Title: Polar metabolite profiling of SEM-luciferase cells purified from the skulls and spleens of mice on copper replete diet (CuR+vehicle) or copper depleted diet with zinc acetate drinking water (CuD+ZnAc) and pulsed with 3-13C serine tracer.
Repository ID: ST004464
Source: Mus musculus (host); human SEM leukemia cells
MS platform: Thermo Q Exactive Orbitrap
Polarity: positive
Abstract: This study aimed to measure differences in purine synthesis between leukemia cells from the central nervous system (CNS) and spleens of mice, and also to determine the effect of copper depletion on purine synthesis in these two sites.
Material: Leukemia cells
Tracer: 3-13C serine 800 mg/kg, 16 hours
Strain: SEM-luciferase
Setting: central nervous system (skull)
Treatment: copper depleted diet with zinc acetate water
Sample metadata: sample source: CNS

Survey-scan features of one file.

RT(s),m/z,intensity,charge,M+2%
132,180.101,1.2e6,-,-
132,367.177,1.1e6,-,-
132,412.232,9.0e5,-,-
132,411.200,9.0e5,-,-
132,237.165,6.5e5,-,-
132,224.025,5.3e5,-,-
132,120.080,5.2e5,-,-
132,193.143,5.2e5,-,-
132,243.200,3.3e5,-,-
132,211.094,2.8e5,-,-
134,666.234,6.3e5,-,-
134,207.055,5.9e5,-,-
134,305.145,5.5e5,-,-
134,247.082,3.7e5,-,-
134,360.258,3.6e5,-,-
134,716.489,3.2e5,-,-
134,155.106,3.0e5,-,-
135,242.170,6.4e5,-,-
135,287.223,5.1e5,-,-
135,323.156,5.1e5,-,-
135,340.180,4.7e5,-,-
135,368.209,4.0e5,-,-
135,326.184,2.8e5,-,-
136,156.138,1.1e6,-,-
136,431.011,9.0e5,-,-
136,75.055,3.8e5,-,-
137,146.117,3.8e5,-,-
137,188.175,3.7e5,-,-
137,742.540,3.5e5,-,-
137,332.229,3.3e5,-,-
137,254.088,3.3e5,-,-
137,310.237,2.9e5,-,-
138,195.076,3.5e5,-,-
138,164.073,3.4e5,-,-
138,202.085,2.5e5,-,-
139,140.081,8.7e5,-,-
139,97.076,7.1e5,-,-
139,308.941,5.9e5,-,-
139,154.097,5.8e5,-,-
139,261.123,3.7e5,-,-
139,72.080,2.7e5,-,-
139,340.195,2.6e5,-,-
140,252.072,1.1e6,-,-
140,274.266,7.4e5,-,-
140,119.089,4.5e5,-,-
140,135.101,4.5e5,-,-
140,254.069,4.1e5,-,-
140,176.139,3.8e5,-,-
140,247.160,3.2e5,-,-
140,219.110,2.9e5,-,-
140,819.610,2.8e5,-,-
140,152.106,2.4e5,-,-
142,174.148,6.2e5,-,-
142,208.014,5.2e5,-,-
142,136.075,3.4e5,-,-
142,184.132,3.1e5,-,-
142,112.075,2.1e5,-,-
143,314.169,6.6e5,-,-
143,156.080,4.6e5,-,-
143,514.898,4.2e5,-,-
143,300.278,3.6e5,-,-
143,239.134,2.5e5,-,-
143,191.142,2.4e5,-,-
144,212.147,6.5e5,-,-
144,104.107,4.2e5,-,-
144,274.193,2.9e5,-,-
144,133.085,2.9e5,-,-
144,461.332,2.6e5,-,-
144,297.143,2.3e5,-,-
145,366.056,4.4e5,-,-
145,227.172,2.8e5,-,-
145,297.123,2.2e5,-,-
145,614.450,2.0e5,-,-
146,217.101,5.2e5,-,-
146,238.058,3.9e5,-,-
146,177.111,3.8e5,-,-
146,255.200,3.0e5,-,-
146,157.169,2.0e5,-,-
147,484.919,2.4e5,-,-
147,352.289,2.3e5,-,-
147,242.207,2.1e5,-,-
149,246.237,9.1e5,-,-
149,725.525,4.0e5,-,-
149,142.122,3.9e5,-,-
149,87.623,3.8e5,-,-
149,845.627,2.7e5,-,-
149,424.341,2.5e5,-,-
149,78.174,2.2e5,-,-
149,87.735,2.0e5,-,-
150,121.075,8.8e5,-,-
150,726.505,2.3e5,-,-
150,153.090,1.9e5,-,-
150,144.138,1.9e5,-,-
151,149.070,5.4e5,-,-
151,152.070,3.5e5,-,-
151,690.394,3.1e5,-,-
151,429.264,2.4e5,-,-
151,350.289,2.3e5,-,-
151,228.155,1.9e5,-,-
152,237.101,5.6e5,-,-
152,104.070,4.0e5,-,-
152,144.065,3.1e5,-,-
152,233.181,3.1e5,-,-
152,192.068,2.4e5,-,-
152,272.178,2.1e5,-,-
153,253.122,7.8e5,-,-
153,304.200,4.5e5,-,-
153,124.075,3.5e5,-,-
153,173.078,3.3e5,-,-
153,309.975,2.3e5,-,-
153,442.338,2.3e5,-,-
153,172.096,2.1e5,-,-
154,284.924,7.4e5,-,-
154,475.045,5.5e5,-,-
154,270.147,5.4e5,-,-
154,298.174,4.9e5,-,-
154,218.208,4.5e5,-,-
154,250.172,2.8e5,-,-
155,168.122,8.3e5,-,-
155,196.153,4.5e5,-,-
155,358.351,3.7e5,-,-
155,290.114,2.5e5,-,-
155,846.638,2.4e5,-,-
155,610.357,2.0e5,-,-
157,85.076,8.4e5,-,-
157,170.117,8.4e5,-,-
157,188.127,3.8e5,-,-
157,89.059,3.1e5,-,-
158,298.085,1.0e6,1,-
158,504.857,5.9e5,-,-
158,441.921,3.5e5,-,-
158,310.099,3.1e5,-,-
158,109.101,3.0e5,-,-
158,443.279,2.6e5,-,-
158,203.061,2.4e5,-,-
158,818.571,2.2e5,-,-
158,905.566,2.2e5,-,-
158,337.315,2.2e5,-,-
158,89.842,2.1e5,-,-
158,78.173,2.1e5,-,-
158,186.148,2.0e5,-,-
159,428.359,4.5e5,-,-
159,182.164,2.8e5,-,-
159,242.207,2.3e5,-,-
159,163.147,2.3e5,-,-
159,186.112,2.2e5,-,-
159,250.981,2.2e5,-,-
159,272.178,2.2e5,-,-
159,282.269,2.0e5,-,-
160,100.075,3.1e5,-,-
160,156.149,2.8e5,-,-
160,863.603,2.4e5,-,-
160,180.174,2.3e5,-,-
162,253.093,2.4e5,-,-
162,429.227,2.2e5,-,-
165,208.152,4.1e5,-,-
165,254.153,4.0e5,-,-
165,148.042,3.7e5,-,-
165,675.509,2.6e5,-,-
165,190.143,2.2e5,-,-
166,731.573,3.3e5,-,-
166,165.113,3.2e5,-,-
166,284.169,2.7e5,-,-
166,297.123,2.7e5,-,-
166,159.112,2.5e5,-,-
166,518.223,2.4e5,-,-
166,468.360,2.4e5,-,-
166,290.259,2.4e5,-,-
166,210.183,2.0e5,-,-
167,222.111,5.0e5,-,-
167,155.081,4.6e5,-,-
167,665.430,2.9e5,-,-
167,353.308,2.9e5,-,-
167,294.106,2.3e5,-,-
167,120.080,2.1e5,-,-
167,267.187,2.0e5,-,-
167,173.132,2.0e5,-,-
168,488.859,5.1e5,-,-
168,207.015,3.6e5,-,-
168,244.148,3.4e5,-,-
168,162.058,3.1e5,-,-
168,234.129,3.0e5,-,-
168,350.288,2.4e5,-,-
169,170.092,9.4e5,-,-
169,229.150,5.1e5,-,-
169,905.866,5.0e5,-,-
169,255.200,3.2e5,-,-
169,219.054,2.5e5,-,-
169,577.379,2.4e5,-,-
169,289.210,2.2e5,-,-
169,461.180,1.9e5,-,-
170,900.831,1.0e6,1,30
170,910.821,5.1e5,-,-
170,154.049,3.5e5,-,-
170,150.058,2.2e5,-,-
170,896.820,2.1e5,-,-
171,153.065,1.4e6,-,-
171,250.087,8.5e5,-,-
171,102.054,7.4e5,-,-
171,894.822,4.9e5,-,-
